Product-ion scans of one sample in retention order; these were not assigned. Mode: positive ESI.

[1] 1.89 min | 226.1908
mass/charge  abundance
=========================
226.1943     100
209.1641     31
208.1315     2
208.0953     2
208.0612     1
202.9999     1
184.1329     3
152.1429     8
139.0864     1
117.1382     2
114.0907     3
113.1068     5
110.0957     5
100.1117     5

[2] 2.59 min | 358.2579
mass/charge  abundance
=========================
344.4177     41
340.1149     100
293.8219     59
281.1544     44
266.0789     43
219.2050     45
198.1776     58
170.0710     36
161.1007     37
137.9904     39
137.0589     83
113.0944     38
66.0189      42
65.8892      40
58.9472      35

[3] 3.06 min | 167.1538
mass/charge  abundance
=========================
167.1537     100
167.0728     66
167.0604     32
166.0654     1

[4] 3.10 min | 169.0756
mass/charge  abundance
=========================
169.1694     37
169.0756     100

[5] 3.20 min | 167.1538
mass/charge  abundance
=========================
167.1537     100
167.1178     21
167.0717     14
167.0597     3

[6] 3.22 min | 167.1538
mass/charge  abundance
=========================
167.1536     100
167.1178     17
167.0722     13
167.0600     2

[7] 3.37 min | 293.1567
mass/charge  abundance
=========================
293.1572     100
275.1468     5
172.1239     4
171.1205     85
105.0332     3

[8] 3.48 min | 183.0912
mass/charge  abundance
=========================
183.0913     100

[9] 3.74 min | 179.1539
mass/charge  abundance
=========================
179.1534     100
179.0824     3
179.0712     15
179.0590     12
178.0646     3

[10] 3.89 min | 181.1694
mass/charge  abundance
=========================
181.1692     100
181.0855     41
181.0763     64

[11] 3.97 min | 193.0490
mass/charge  abundance
=========================
193.0496     100
149.0229     3

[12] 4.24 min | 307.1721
mass/charge  abundance
=========================
307.1729     80
186.1394     8
185.1361     100

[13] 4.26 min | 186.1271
mass/charge  abundance
=========================
186.1270     100
156.0566     1

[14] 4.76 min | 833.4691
mass/charge  abundance
=========================
833.6651     4
833.6007     3
833.4684     100

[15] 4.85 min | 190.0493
mass/charge  abundance
=========================
190.0498     100
146.0597     2

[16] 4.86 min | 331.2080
mass/charge  abundance
=========================
331.2068     100
331.1722     19
330.1952     3

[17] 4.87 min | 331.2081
mass/charge  abundance
=========================
331.2072     100
331.1729     12
330.1946     1

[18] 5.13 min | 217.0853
mass/charge  abundance
=========================
217.0872     100
199.0756     1

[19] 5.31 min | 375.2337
mass/charge  abundance
=========================
375.2336     100
374.2219     16

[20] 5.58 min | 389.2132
mass/charge  abundance
=========================
389.2120     100
343.2077     2

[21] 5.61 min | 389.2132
mass/charge  abundance
=========================
389.2129     100
343.2078     3

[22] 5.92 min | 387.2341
mass/charge  abundance
=========================
387.2341     100

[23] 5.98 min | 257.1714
mass/charge  abundance
=========================
257.1712     100
233.0370     1

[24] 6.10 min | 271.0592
mass/charge  abundance
=========================
271.0591     100
243.1015     1
201.1956     3
184.1688     3
114.0908     4

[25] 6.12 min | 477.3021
mass/charge  abundance
=========================
477.3020     100
476.2904     15

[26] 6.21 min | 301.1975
mass/charge  abundance
=========================
301.1975     100
287.0498     2
286.0464     10
283.0961     1
177.0542     3

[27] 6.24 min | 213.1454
mass/charge  abundance
=========================
213.1454     100
195.0801     1
185.0956     1
185.0591     1
157.1007     1

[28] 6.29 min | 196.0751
mass/charge  abundance
=========================
196.1101     15
196.0747     100
196.0308     14
195.1839     1

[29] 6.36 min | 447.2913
mass/charge  abundance
=========================
401.2495     100

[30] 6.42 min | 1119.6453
mass/charge  abundance
=========================
1119.6466    100
1016.3675    3
755.3700     3
667.3793     9
649.3705     8
610.3397     8
609.3401     26
592.3350     8
591.3321     15
552.3053     8
551.3016     34
550.9569     3
534.2952     3
533.2888     9
493.2625     13
475.2518     4
370.0457     3
352.2896     3
287.8049     3
212.8418     3
111.1384     3
63.0720      3

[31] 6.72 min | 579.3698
mass/charge  abundance
=========================
579.3686     100
578.3565     11

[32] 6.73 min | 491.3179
mass/charge  abundance
=========================
491.3173     100
305.1274     1

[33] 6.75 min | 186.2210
mass/charge  abundance
=========================
186.2209     100
156.0564     1

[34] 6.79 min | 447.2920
mass/charge  abundance
=========================
447.2922     100
446.2794     60

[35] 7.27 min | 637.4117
mass/charge  abundance
=========================
637.4108     100
184.0725     1

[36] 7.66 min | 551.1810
mass/charge  abundance
=========================
498.8406     75
379.7451     74
374.1042     72
370.3429     68
354.2432     67
275.1252     65
271.3090     69
232.2751     67
223.8826     73
201.7859     71
196.1752     73
166.0407     77
100.0755     100
83.0843      65
70.9792      71
69.8796      63
58.0497      63

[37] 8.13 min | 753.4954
mass/charge  abundance
=========================
753.6624     3
753.6129     3
753.4943     100

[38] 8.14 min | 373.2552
mass/charge  abundance
=========================
373.2547     100
372.2434     28

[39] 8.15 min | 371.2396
mass/charge  abundance
=========================
371.2398     100
371.2036     46

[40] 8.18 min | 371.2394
mass/charge  abundance
=========================
371.2402     100
371.2039     45

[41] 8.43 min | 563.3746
mass/charge  abundance
=========================
563.3747     100
562.3642     15

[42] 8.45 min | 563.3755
mass/charge  abundance
=========================
563.3746     100
562.3641     14

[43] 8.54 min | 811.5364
mass/charge  abundance
=========================
811.7233     3
811.6642     3
811.5354     100

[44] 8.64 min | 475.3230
mass/charge  abundance
=========================
475.3244     100
474.3114     20

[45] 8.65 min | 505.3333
mass/charge  abundance
=========================
505.3341     100
433.2538     1

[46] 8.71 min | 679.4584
mass/charge  abundance
=========================
679.4582     100

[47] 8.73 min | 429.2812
mass/charge  abundance
=========================
429.2812     100

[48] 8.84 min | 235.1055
mass/charge  abundance
=========================
235.1058     100
152.0421     3
151.0388     55
111.0533     22

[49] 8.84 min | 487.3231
mass/charge  abundance
=========================
487.3236     100
445.2766     1

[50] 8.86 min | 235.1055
mass/charge  abundance
=========================
235.1058     100
151.0388     46
111.0533     17

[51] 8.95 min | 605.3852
mass/charge  abundance
=========================
605.3853     100

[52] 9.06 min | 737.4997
mass/charge  abundance
=========================
737.4990     100

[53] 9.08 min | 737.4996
mass/charge  abundance
=========================
737.4998     100

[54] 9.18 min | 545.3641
mass/charge  abundance
=========================
545.3647     100
503.3175     1

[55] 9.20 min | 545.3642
mass/charge  abundance
=========================
545.3651     100
503.3148     1

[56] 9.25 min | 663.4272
mass/charge  abundance
=========================
663.4266     100

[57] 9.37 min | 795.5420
mass/charge  abundance
=========================
795.7245     3
795.6692     4
795.5425     100

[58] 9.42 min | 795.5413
mass/charge  abundance
=========================
795.7235     3
795.6690     3
795.5414     100
794.5290     3

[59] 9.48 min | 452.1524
mass/charge  abundance
=========================
347.9094     91
314.1748     87
309.7781     85
187.8525     100
158.1723     82
111.1073     81
103.0153     88

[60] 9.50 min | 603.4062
mass/charge  abundance
=========================
603.4059     100

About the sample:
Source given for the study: environmental samples
Instrument: LTQ Orbitrap Elite
Sample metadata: material: sea spray aerosol on filter
Title: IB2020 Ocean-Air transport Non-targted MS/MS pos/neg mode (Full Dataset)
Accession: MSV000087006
